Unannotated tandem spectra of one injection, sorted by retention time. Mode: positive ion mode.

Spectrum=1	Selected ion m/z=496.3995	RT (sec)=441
#mass/charge,Relative
133.084,11
134.088,1
177.111,11
195.121,2
197.225,2
221.137,3
239.146,2
241.251,2
265.161,1
283.173,19
284.175,3
285.277,10
286.280,2
329.304,4
347.316,1
391.337,1
435.367,1
479.393,100
480.396,22
481.399,5
END

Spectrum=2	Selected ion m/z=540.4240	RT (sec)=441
#mass/charge,Relative
117.091,2
125.133,2
133.085,14
157.100,2
158.967,2
171.134,2
175.096,3
177.111,14
198.225,2
221.138,7
231.178,2
239.149,3
242.257,2
265.160,4
277.213,2
285.277,14
309.189,2
323.147,2
327.202,17
328.204,4
329.299,14
330.310,4
331.210,2
331.318,2
361.687,2
366.859,2
367.187,2
370.157,2
390.165,2
435.366,2
436.376,2
479.395,5
506.434,2
523.418,100
524.421,33
525.427,10
END

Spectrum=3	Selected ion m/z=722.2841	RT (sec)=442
#mass/charge,Relative
105.032,74
111.042,18
114.099,8
119.088,8
123.042,13
149.059,15
150.064,8
177.089,100
178.091,24
179.090,13
221.141,8
223.092,9
241.199,8
251.045,19
285.110,8
315.130,9
337.102,21
365.135,16
377.197,18
378.196,15
379.204,27
391.199,10
399.172,17
599.278,15
718.369,8
719.303,9
719.377,12
720.172,8
END

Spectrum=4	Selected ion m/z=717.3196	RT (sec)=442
#mass/charge,Relative
105.032,34
106.036,4
111.042,9
123.042,4
149.055,1
177.090,100
178.093,12
179.092,2
195.116,1
201.111,2
202.112,1
241.088,1
315.126,1
325.199,2
375.181,2
377.195,68
378.197,16
379.199,6
383.203,2
395.210,2
399.175,2
469.306,1
491.376,1
505.244,7
506.250,2
508.409,1
523.258,1
577.299,14
577.957,1
578.308,5
579.308,3
582.360,2
699.332,6
700.336,2
714.481,2
715.377,2
END

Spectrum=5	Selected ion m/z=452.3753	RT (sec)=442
#mass/charge,Relative
125.133,2
127.147,2
128.147,1
133.084,28
134.088,1
135.098,2
141.163,2
151.094,3
155.179,1
177.110,14
178.115,1
195.121,1
197.224,3
221.138,3
223.149,1
239.147,36
240.150,4
241.251,2
251.043,3
273.026,2
285.277,10
286.278,1
287.283,1
329.305,4
330.304,1
347.313,2
369.295,1
391.342,3
392.342,1
413.181,6
413.371,1
414.188,1
435.366,100
436.369,31
437.371,4
END

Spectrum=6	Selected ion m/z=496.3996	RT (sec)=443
#mass/charge,Relative
117.091,2
125.126,2
127.143,2
133.084,13
135.102,2
141.163,2
151.040,2
177.088,5
177.110,17
195.123,2
197.224,3
203.176,2
213.167,2
221.135,5
228.141,2
242.263,2
283.173,36
284.178,4
285.277,21
286.279,3
289.180,2
329.302,5
337.134,2
353.716,2
391.342,4
435.367,2
435.442,2
436.359,2
437.351,2
441.249,2
443.285,2
451.358,2
479.318,2
479.393,100
480.394,25
481.398,5
END

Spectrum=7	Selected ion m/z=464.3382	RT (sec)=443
#mass/charge,Relative
101.057,3
109.065,4
121.101,3
138.091,4
139.077,3
151.096,3
155.177,4
171.110,4
171.136,100
172.140,14
173.141,3
173.178,3
187.108,3
193.127,4
201.164,4
211.062,3
217.153,3
251.044,3
257.079,3
280.097,3
286.185,3
326.207,3
359.215,3
370.298,3
419.339,3
421.320,3
426.330,3
427.323,3
445.373,2
447.330,4
449.250,3
449.331,3
461.301,3
END

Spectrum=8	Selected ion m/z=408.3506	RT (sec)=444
#mass/charge,Relative
107.067,1
127.148,1
133.085,14
134.088,2
139.147,2
141.162,1
151.096,3
152.060,2
153.068,3
171.081,1
177.111,7
178.109,2
195.121,41
196.125,4
197.225,2
215.024,2
241.248,2
251.046,100
252.049,9
253.049,2
269.052,2
285.277,3
286.277,2
329.299,2
347.314,2
391.340,91
392.343,19
393.344,2
END

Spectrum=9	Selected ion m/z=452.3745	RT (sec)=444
#mass/charge,Relative
97.100,3
127.112,3
127.146,3
133.083,26
135.102,3
152.061,3
154.072,3
175.020,4
177.108,6
178.116,4
195.122,5
197.224,4
215.023,3
221.133,3
237.119,3
239.148,20
240.144,4
241.156,3
241.262,6
251.044,22
252.050,3
253.160,3
259.239,6
260.242,5
273.027,22
274.035,4
285.280,6
329.301,3
330.309,3
347.319,3
413.183,35
414.188,6
431.195,5
435.365,100
436.370,26
437.377,7
END

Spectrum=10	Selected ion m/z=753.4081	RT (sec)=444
#mass/charge,Relative
105.032,2
111.042,2
133.083,2
151.093,2
163.074,11
164.078,2
185.805,1
201.112,2
223.091,1
251.046,13
252.046,1
253.043,2
273.174,3
343.152,5
347.314,25
348.318,9
364.340,14
365.135,100
365.346,2
366.137,24
367.141,4
367.196,1
369.303,1
391.200,4
392.205,1
401.212,3
408.222,1
441.210,3
481.286,2
495.261,1
497.264,2
641.309,3
642.327,2
715.447,2
732.465,1
750.493,2
END

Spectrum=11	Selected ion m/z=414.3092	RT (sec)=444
#mass/charge,Relative
105.034,2
106.036,4
111.110,2
118.072,3
119.083,2
125.131,3
126.096,3
127.112,3
129.056,2
131.085,2
134.038,3
153.055,8
171.065,6
171.118,3
177.091,2
178.095,3
193.194,3
201.124,3
203.171,2
212.961,2
214.062,3
223.097,3
227.125,8
254.047,3
266.988,3
273.027,100
274.031,31
275.037,3
287.189,3
291.038,4
314.059,3
373.250,3
395.373,7
401.227,3
412.357,3
412.398,3
END

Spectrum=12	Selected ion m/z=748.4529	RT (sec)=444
#mass/charge,Relative
101.057,14
105.032,30
111.043,33
129.054,15
163.074,83
164.075,22
183.099,14
201.111,40
233.036,12
251.044,100
252.047,17
273.170,22
313.236,48
314.242,10
331.251,9
343.152,33
356.316,8
369.298,20
370.300,16
391.202,16
392.202,7
401.214,33
473.268,14
474.271,8
513.343,24
514.351,22
529.265,11
601.322,23
602.323,10
641.402,9
660.393,8
713.454,17
714.451,10
731.461,30
732.469,8
733.471,10
END

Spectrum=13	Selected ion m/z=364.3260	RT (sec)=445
#mass/charge,Relative
89.059,3
105.034,4
113.130,3
125.132,6
133.085,24
134.086,4
141.163,3
151.095,100
152.099,7
153.160,4
157.856,3
164.076,3
167.110,3
197.129,3
197.216,4
241.249,3
243.088,3
273.215,4
275.266,3
285.271,5
289.991,3
303.966,3
325.262,2
327.290,3
333.170,3
343.025,3
347.313,58
348.316,7
349.315,2
350.325,3
362.296,4
END

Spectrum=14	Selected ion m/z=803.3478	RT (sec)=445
#mass/charge,Relative
125.098,1
234.042,1
251.045,35
252.048,17
253.052,5
273.028,8
274.030,1
291.038,1
337.195,1
370.256,1
391.201,7
392.203,6
393.206,2
410.325,1
413.117,1
413.183,100
413.320,6
414.186,29
414.329,3
415.193,4
416.197,1
417.183,2
425.288,2
426.275,2
431.194,5
432.195,1
454.202,1
639.910,1
799.385,4
800.385,5
801.390,3
END

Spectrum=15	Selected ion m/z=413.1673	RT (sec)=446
#mass/charge,Relative
96.940,2
97.102,2
116.078,1
121.103,2
134.107,1
142.077,1
143.991,2
157.030,1
171.977,1
177.089,3
201.106,3
212.958,1
215.017,1
251.048,2
252.048,4
253.051,7
254.060,3
255.220,2
261.236,1
273.026,100
274.031,11
275.032,2
286.235,1
291.039,5
314.221,2
347.105,1
378.345,1
397.198,1
397.329,1
411.316,1
411.366,1
END

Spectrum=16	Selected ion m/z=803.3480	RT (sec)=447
#mass/charge,Relative
251.045,25
252.048,16
253.049,4
273.027,4
391.200,6
392.203,10
393.208,2
413.183,100
414.187,22
415.188,3
431.194,4
END

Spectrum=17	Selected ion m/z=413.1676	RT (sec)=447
#mass/charge,Relative
95.089,2
107.046,2
111.042,3
119.083,2
133.107,2
135.041,2
135.110,2
142.077,2
149.135,2
152.062,2
153.051,2
157.102,2
171.062,3
175.143,2
177.089,4
178.096,2
183.104,2
185.117,2
193.193,2
217.033,2
227.125,4
228.125,2
251.046,3
252.046,4
253.049,8
254.058,2
272.900,2
273.027,100
274.029,13
274.073,2
291.036,9
292.040,2
294.068,2
393.202,2
411.309,2
411.361,2
END

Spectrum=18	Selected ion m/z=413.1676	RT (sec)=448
#mass/charge,Relative
102.927,2
105.032,1
114.092,2
125.061,2
129.051,2
148.975,1
154.065,1
163.072,2
171.064,3
173.132,1
177.086,1
203.148,1
212.958,1
217.079,1
225.004,1
235.036,2
243.173,1
251.045,2
252.048,5
253.050,12
266.092,2
273.026,100
274.030,12
275.031,3
278.177,2
291.038,7
292.032,1
295.252,2
329.056,2
344.024,1
349.247,2
351.219,1
379.173,1
411.299,2
411.330,1
411.363,2
END

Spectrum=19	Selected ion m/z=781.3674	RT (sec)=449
#mass/charge,Relative
153.068,1
215.023,1
233.034,3
251.045,100
252.048,16
253.049,1
269.054,1
391.201,13
392.204,3
END

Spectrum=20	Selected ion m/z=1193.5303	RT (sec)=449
#mass/charge,Relative
273.027,35
274.029,4
413.184,100
414.187,22
415.189,3
431.192,2
803.381,39
804.383,16
805.386,5
END

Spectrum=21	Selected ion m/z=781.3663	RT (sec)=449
#mass/charge,Relative
153.067,2
215.024,1
233.034,3
251.045,100
252.048,11
253.051,1
269.055,1
391.201,16
392.204,4
END

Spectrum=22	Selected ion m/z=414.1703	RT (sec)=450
#mass/charge,Relative
115.056,2
125.058,2
145.098,2
156.092,2
157.100,2
163.961,2
177.087,5
201.110,2
227.127,3
232.179,2
238.953,2
254.062,2
255.059,2
257.219,2
273.027,100
274.030,18
275.024,4
291.035,7
293.050,2
302.056,2
307.202,2
329.150,2
338.197,2
343.294,2
344.286,2
397.337,2
END

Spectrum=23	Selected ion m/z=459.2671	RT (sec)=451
#mass/charge,Relative
101.103,6
109.100,6
139.004,13
145.120,45
146.119,5
152.978,5
157.951,5
175.012,30
191.168,4
201.030,7
221.194,7
228.014,5
245.051,4
248.945,6
251.037,7
261.220,5
263.065,7
275.029,5
279.023,5
286.256,6
288.031,5
305.020,4
306.021,5
319.128,100
319.242,5
320.131,10
321.146,6
326.903,4
378.666,5
400.124,4
415.184,6
416.190,6
423.346,5
441.370,6
457.296,7
457.345,7
END

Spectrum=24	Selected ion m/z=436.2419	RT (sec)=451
#mass/charge,Relative
95.048,3
109.003,10
127.147,2
129.055,3
136.997,5
140.994,3
151.147,3
152.066,5
153.068,8
154.072,3
155.007,15
156.988,4
163.071,2
171.076,3
177.109,3
215.021,3
233.036,4
239.150,3
242.996,2
251.044,100
252.048,14
253.054,5
255.189,3
269.053,4
277.166,2
289.176,2
295.175,9
298.181,3
307.146,4
338.240,3
391.199,4
392.206,7
393.216,4
401.212,2
403.317,5
434.215,3
END

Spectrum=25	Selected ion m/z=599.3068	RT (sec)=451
#mass/charge,Relative
101.058,6
105.033,27
106.035,6
111.042,24
123.043,5
129.053,7
141.110,2
147.079,3
177.089,80
178.092,14
183.099,4
201.110,25
202.112,4
228.133,4
255.158,2
265.084,5
273.168,16
274.168,5
328.187,20
328.686,9
329.191,3
377.193,100
378.197,16
379.200,6
401.215,21
402.219,2
403.217,3
405.240,6
406.242,3
428.239,8
428.741,4
429.249,5
473.275,8
477.298,4
596.380,6
597.383,4
END

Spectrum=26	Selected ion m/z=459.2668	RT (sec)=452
#mass/charge,Relative
89.060,8
145.120,46
146.122,5
149.018,4
171.985,4
173.102,5
175.015,17
185.114,4
194.004,3
201.029,9
245.055,5
248.967,4
251.041,4
255.173,4
257.130,4
261.217,3
263.066,11
304.136,3
305.241,4
307.024,4
307.979,4
310.976,4
315.251,4
319.128,100
320.129,25
321.135,6
343.147,4
363.705,4
395.324,3
403.227,4
404.215,4
413.347,3
415.190,9
457.253,12
457.298,7
457.343,9
END

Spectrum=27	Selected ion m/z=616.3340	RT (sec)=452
#mass/charge,Relative
101.060,2
105.032,13
106.035,2
111.042,6
123.042,2
177.089,27
178.092,3
201.109,3
225.106,2
251.043,2
265.080,2
273.172,2
275.087,1
277.185,1
327.277,1
328.697,1
377.194,100
378.196,17
379.201,4
391.203,2
401.212,2
405.234,6
406.237,3
417.194,1
428.241,2
438.763,2
459.175,1
465.276,2
477.291,6
478.310,2
500.244,2
500.751,2
599.330,9
600.334,4
601.335,2
613.354,2
END

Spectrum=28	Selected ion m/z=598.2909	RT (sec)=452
#mass/charge,Relative
105.032,5
111.042,4
123.044,2
129.051,2
137.036,4
165.086,2
177.088,42
178.093,5
183.099,2
201.112,8
202.115,2
228.131,2
251.162,2
255.156,5
261.076,2
265.086,2
309.271,2
328.186,2
377.194,42
378.196,8
379.200,3
391.204,2
401.217,3
405.240,4
428.244,2
437.240,3
469.237,5
473.280,2
477.288,4
510.310,2
514.745,2
528.293,3
581.407,2
581.518,2
595.380,100
596.383,59
END

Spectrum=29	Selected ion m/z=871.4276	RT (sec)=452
#mass/charge,Relative
105.031,1
149.062,1
185.113,11
186.116,2
191.004,3
196.995,3
217.191,1
247.067,2
251.047,6
253.056,1
269.057,1
341.111,48
342.115,9
343.115,3
391.203,2
414.179,1
427.311,1
459.287,5
460.284,4
461.288,2
461.398,1
466.382,2
467.381,1
473.280,1
477.307,1
479.326,1
480.969,1
481.267,100
482.270,29
483.275,6
495.491,1
605.320,1
869.533,1
END

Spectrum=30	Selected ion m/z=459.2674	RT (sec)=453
#mass/charge,Relative
101.096,2
103.054,1
135.112,1
145.120,71
146.124,4
147.129,1
157.107,1
175.014,16
176.018,2
177.014,1
189.043,2
201.028,5
202.031,3
219.038,2
231.096,1
243.206,1
245.052,3
249.174,1
251.046,3
263.065,9
264.075,1
277.186,1
285.234,2
305.248,2
309.975,2
319.129,100
320.135,15
321.134,3
381.313,1
383.315,1
397.355,2
414.182,1
415.185,2
457.255,11
457.301,5
457.346,4
END

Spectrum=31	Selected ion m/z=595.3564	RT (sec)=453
#mass/charge,Relative
99.043,10
105.034,16
111.042,14
123.045,10
137.056,13
159.137,10
176.076,13
177.090,25
201.115,12
201.161,12
206.071,13
241.081,14
246.932,11
251.064,16
251.111,13
252.048,12
269.260,14
273.164,11
287.198,12
295.197,14
301.178,12
305.170,13
328.217,13
328.689,14
329.302,11
357.837,12
358.300,14
377.194,100
381.344,12
391.192,13
396.363,12
401.194,12
401.235,21
453.193,13
556.395,11
557.383,15
END

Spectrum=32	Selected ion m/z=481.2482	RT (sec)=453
#mass/charge,Relative
102.923,34
121.066,34
135.117,37
145.134,32
147.126,37
163.135,32
169.193,36
176.013,41
183.142,34
185.116,66
209.059,36
236.122,61
237.134,34
246.018,47
252.120,39
254.143,42
258.221,36
259.097,41
283.171,41
295.165,41
307.978,42
310.290,36
321.120,34
341.108,100
341.307,37
342.110,80
350.224,36
353.275,36
383.307,39
413.188,34
426.391,34
457.474,42
460.289,37
460.366,37
461.290,41
467.371,34
END

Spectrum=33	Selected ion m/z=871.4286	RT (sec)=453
#mass/charge,Relative
146.981,3
175.017,1
185.112,12
186.116,2
196.994,5
199.068,1
236.125,1
251.041,2
257.095,1
269.041,1
327.133,1
339.133,1
341.110,35
342.112,7
349.247,1
365.128,2
459.286,6
460.289,2
461.289,2
473.269,2
481.162,1
481.266,100
482.271,25
482.400,1
483.274,4
483.378,4
484.353,1
485.374,1
529.312,1
547.320,1
559.301,2
720.264,1
813.414,1
END

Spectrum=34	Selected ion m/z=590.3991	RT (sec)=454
#mass/charge,Relative
97.102,4
101.058,23
111.043,14
129.053,14
147.061,5
157.098,5
198.180,4
201.113,5
215.126,31
255.193,20
273.166,7
273.210,5
274.172,4
283.230,5
301.200,32
302.199,15
341.266,90
342.271,23
343.174,5
343.275,6
355.281,13
359.277,16
360.283,7
401.213,8
411.239,5
429.246,58
430.246,31
469.318,10
487.322,8
555.387,100
556.387,24
557.393,8
573.395,79
574.402,25
575.406,7
576.410,5
END

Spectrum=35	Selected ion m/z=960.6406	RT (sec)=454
#mass/charge,Relative
93.070,7
110.104,7
111.042,7
111.114,9
121.100,8
127.105,7
131.083,7
161.135,6
163.110,6
221.091,8
227.085,6
227.151,7
230.957,7
241.072,6
250.913,6
263.233,6
309.276,100
310.213,7
310.279,36
341.113,15
353.305,7
358.304,11
393.223,8
473.352,7
501.262,10
501.333,7
543.388,7
555.369,7
597.311,7
603.293,8
618.333,7
679.647,8
943.666,9
944.671,7
945.645,9
957.613,9
END

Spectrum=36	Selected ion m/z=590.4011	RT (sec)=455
#mass/charge,Relative
101.059,11
111.042,39
111.078,7
129.052,9
179.106,6
185.110,7
197.113,5
201.121,6
215.126,29
249.107,5
251.048,8
255.193,15
259.145,5
264.262,5
273.170,7
295.034,5
301.198,50
302.201,16
341.267,75
342.268,24
355.279,22
359.278,20
360.274,10
401.211,9
429.246,47
430.249,12
431.245,5
469.318,10
487.326,17
488.324,6
551.342,5
555.387,100
556.389,21
573.397,90
574.400,31
575.400,6
END

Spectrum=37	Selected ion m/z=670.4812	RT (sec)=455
#mass/charge,Relative
105.033,8
123.047,10
149.074,9
161.115,7
163.077,12
177.089,11
198.998,7
208.129,7
217.185,7
251.017,9
266.815,7
281.139,17
281.243,7
282.244,14
283.259,100
284.265,39
289.169,7
315.116,8
325.192,19
337.166,8
341.785,7
365.129,10
375.208,7
377.188,8
378.192,8
408.736,8
428.336,7
481.266,10
633.283,7
653.481,26
653.536,10
654.479,8
655.473,8
667.985,8
668.451,10
668.498,10
END

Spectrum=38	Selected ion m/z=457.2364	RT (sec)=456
#mass/charge,Relative
95.083,11
105.034,12
112.997,7
144.068,8
145.120,21
156.095,7
175.012,22
177.091,10
178.094,13
179.096,13
180.093,9
187.110,7
199.150,9
201.025,7
202.109,7
211.073,7
227.118,7
245.058,7
261.121,8
262.146,8
274.029,8
307.170,9
307.257,8
313.957,8
319.126,64
400.327,7
413.183,100
414.187,58
415.187,20
415.296,17
421.361,7
423.404,8
431.183,8
441.352,9
455.268,12
455.340,15
END

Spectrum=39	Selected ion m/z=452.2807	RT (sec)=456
#mass/charge,Relative
101.058,3
105.032,24
106.036,4
109.951,1
111.042,2
112.046,1
123.041,2
129.053,6
133.082,1
147.063,2
153.062,1
175.017,1
177.090,100
178.092,9
179.097,2
195.101,2
201.112,2
202.117,2
233.028,1
233.095,1
239.154,1
241.181,2
251.045,8
252.049,4
269.054,1
273.199,1
277.212,1
313.234,11
314.238,2
315.238,1
367.320,1
407.330,1
411.216,1
413.182,27
414.184,4
435.271,5
END

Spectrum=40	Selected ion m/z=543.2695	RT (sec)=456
#mass/charge,Relative
105.033,15
107.048,11
128.981,10
135.078,30
135.119,11
136.081,10
145.122,19
146.127,11
161.127,9
177.092,35
199.170,16
200.173,18
201.110,9
219.200,9
225.079,9
226.064,9
243.098,13
256.154,12
274.070,10
337.106,16
350.139,9
357.232,10
381.107,9
385.116,94
386.120,25
387.134,12
387.215,36
388.210,9
400.289,10
403.141,10
430.271,9
457.251,29
527.368,100
528.374,26
528.640,10
540.342,11
END

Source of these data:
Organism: Homo sapiens
Acquired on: maXis
Run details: material: skin swab
Study: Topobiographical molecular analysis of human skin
